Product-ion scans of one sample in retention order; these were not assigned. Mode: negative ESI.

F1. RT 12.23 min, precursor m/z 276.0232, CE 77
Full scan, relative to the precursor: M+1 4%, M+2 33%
(70.948,43);
(168.993,73);
(171.009,100);
(197.001,49);
(205.825,40)

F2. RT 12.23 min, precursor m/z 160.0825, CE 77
(50.939,50);
(98.063,99);
(135.099,46);
(160.083,100)

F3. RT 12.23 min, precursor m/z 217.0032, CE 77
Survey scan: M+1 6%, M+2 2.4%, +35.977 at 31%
(59.014,100);
(130.147,20);
(174.993,43);
(201.026,15)

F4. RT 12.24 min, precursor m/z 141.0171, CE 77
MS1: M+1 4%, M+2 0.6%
(59.014,100)

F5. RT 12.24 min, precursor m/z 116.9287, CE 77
(73.030,100);
(74.043,1);
(99.009,10);
(99.926,31);
(116.929,90)

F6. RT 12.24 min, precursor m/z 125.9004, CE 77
(47.693,4);
(67.494,4);
(72.033,4);
(96.006,4);
(119.524,4);
(125.900,100)

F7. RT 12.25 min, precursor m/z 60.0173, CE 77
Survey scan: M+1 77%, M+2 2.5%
(60.017,100)

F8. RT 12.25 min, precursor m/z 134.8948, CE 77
(99.926,10);
(131.029,2);
(134.895,100)

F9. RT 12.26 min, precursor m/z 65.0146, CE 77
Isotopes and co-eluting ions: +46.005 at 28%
(41.252,5);
(65.015,100)

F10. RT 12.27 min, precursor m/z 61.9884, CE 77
(45.994,7);
(61.988,100)

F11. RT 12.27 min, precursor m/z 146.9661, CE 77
(45.994,4);
(57.035,1);
(61.988,100);
(129.020,1)

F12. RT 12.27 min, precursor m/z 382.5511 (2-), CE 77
(81.975,11);
(95.038,11);
(96.970,22);
(97.269,10);
(107.036,13);
(116.502,10);
(119.210,10);
(131.156,10);
(134.047,100);
(158.926,34);
(211.002,13);
(222.537,11);
(222.913,12);
(333.893,11);
(339.079,28);
(357.087,16);
(357.537,10);
(419.045,22);
(456.776,11)

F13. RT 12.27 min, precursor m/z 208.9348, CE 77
(48.225,83);
(50.476,98);
(56.578,95);
(62.047,100);
(94.102,95);
(108.750,98)

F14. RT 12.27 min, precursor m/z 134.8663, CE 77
(48.949,2);
(99.926,20);
(134.866,100)

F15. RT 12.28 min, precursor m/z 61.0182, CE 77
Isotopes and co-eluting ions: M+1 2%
(61.018,100)

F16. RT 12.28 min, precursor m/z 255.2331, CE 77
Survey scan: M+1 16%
(255.201,8);
(255.234,100)

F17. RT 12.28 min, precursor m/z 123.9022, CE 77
(41.512,3);
(120.291,3);
(123.902,100)

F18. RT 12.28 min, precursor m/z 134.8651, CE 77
(40.951,2);
(55.040,2);
(99.926,16);
(134.866,100)

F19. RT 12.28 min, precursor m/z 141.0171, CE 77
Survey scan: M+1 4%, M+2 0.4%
(42.697,21);
(45.282,19);
(59.014,100);
(60.018,96);
(94.615,21);
(117.860,21)

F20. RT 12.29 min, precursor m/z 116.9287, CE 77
(68.944,1);
(73.030,82);
(99.009,9);
(99.926,24);
(116.929,100)

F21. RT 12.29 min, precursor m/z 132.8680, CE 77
(71.014,5);
(77.890,2);
(115.004,9);
(132.868,100)

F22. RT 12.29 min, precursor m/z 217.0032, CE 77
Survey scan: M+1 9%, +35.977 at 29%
(59.014,100);
(128.013,13);
(158.838,14);
(174.993,29)

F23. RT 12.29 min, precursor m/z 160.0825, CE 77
(40.817,23);
(41.357,26);
(43.131,26);
(43.606,26);
(45.125,35);
(49.250,33);
(59.314,33);
(98.062,46);
(132.156,29);
(160.082,100)

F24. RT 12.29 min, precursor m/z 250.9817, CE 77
(61.405,88);
(72.716,93);
(78.214,91);
(137.707,88);
(140.029,90);
(151.801,100);
(187.198,88)

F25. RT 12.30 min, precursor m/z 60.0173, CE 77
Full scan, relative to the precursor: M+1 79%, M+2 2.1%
(60.017,100)

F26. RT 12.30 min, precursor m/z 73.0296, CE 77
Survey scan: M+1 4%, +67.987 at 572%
(73.030,100)

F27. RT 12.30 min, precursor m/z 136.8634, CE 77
(99.926,14);
(136.863,100)

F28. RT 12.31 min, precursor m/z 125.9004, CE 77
(48.516,4);
(60.245,5);
(66.246,4);
(71.725,4);
(75.636,4);
(95.671,4);
(96.802,4);
(114.042,4);
(118.602,4);
(125.900,100)

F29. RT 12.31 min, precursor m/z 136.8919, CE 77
(59.032,5);
(94.981,6);
(99.927,8);
(136.892,100)

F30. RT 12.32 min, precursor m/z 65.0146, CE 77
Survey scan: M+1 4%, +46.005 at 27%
(65.015,100)

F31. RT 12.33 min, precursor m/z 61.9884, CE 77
(45.994,7);
(61.988,100)

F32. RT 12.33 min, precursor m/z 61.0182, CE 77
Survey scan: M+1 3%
(61.018,100)

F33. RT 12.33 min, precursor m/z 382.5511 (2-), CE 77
(96.970,24);
(107.037,8);
(109.460,3);
(134.047,100);
(150.886,4);
(158.925,25);
(174.980,9);
(211.001,12);
(272.958,13);
(339.080,28);
(346.055,7);
(357.090,14);
(377.075,4);
(408.014,5);
(419.044,13);
(686.142,10)

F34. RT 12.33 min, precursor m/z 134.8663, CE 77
(48.974,2);
(92.121,2);
(99.926,17);
(134.866,100)

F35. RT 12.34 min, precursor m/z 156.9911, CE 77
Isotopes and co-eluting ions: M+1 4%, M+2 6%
(59.014,100);
(66.720,7);
(91.913,7)

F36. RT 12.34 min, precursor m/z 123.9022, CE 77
(47.048,3);
(56.926,3);
(94.030,5);
(123.902,100)

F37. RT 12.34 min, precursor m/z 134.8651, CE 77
(80.982,2);
(99.926,17);
(134.866,100)

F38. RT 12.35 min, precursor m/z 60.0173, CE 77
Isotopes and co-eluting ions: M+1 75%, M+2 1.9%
(60.017,100)

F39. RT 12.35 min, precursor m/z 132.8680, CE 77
(71.014,5);
(115.004,8);
(132.868,100)

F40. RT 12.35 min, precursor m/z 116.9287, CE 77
(73.030,65);
(73.056,2);
(99.009,5);
(99.926,30);
(116.929,100)

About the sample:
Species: Escherichia coli
Mass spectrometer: Thermo Orbitrap Exploris 240
Preparation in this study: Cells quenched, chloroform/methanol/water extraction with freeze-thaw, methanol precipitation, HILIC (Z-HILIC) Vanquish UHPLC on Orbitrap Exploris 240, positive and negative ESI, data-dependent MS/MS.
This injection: strain: clinical isolate; time: 4 h; material: bacterial cell pellet; treatment: untreated growth control
Study: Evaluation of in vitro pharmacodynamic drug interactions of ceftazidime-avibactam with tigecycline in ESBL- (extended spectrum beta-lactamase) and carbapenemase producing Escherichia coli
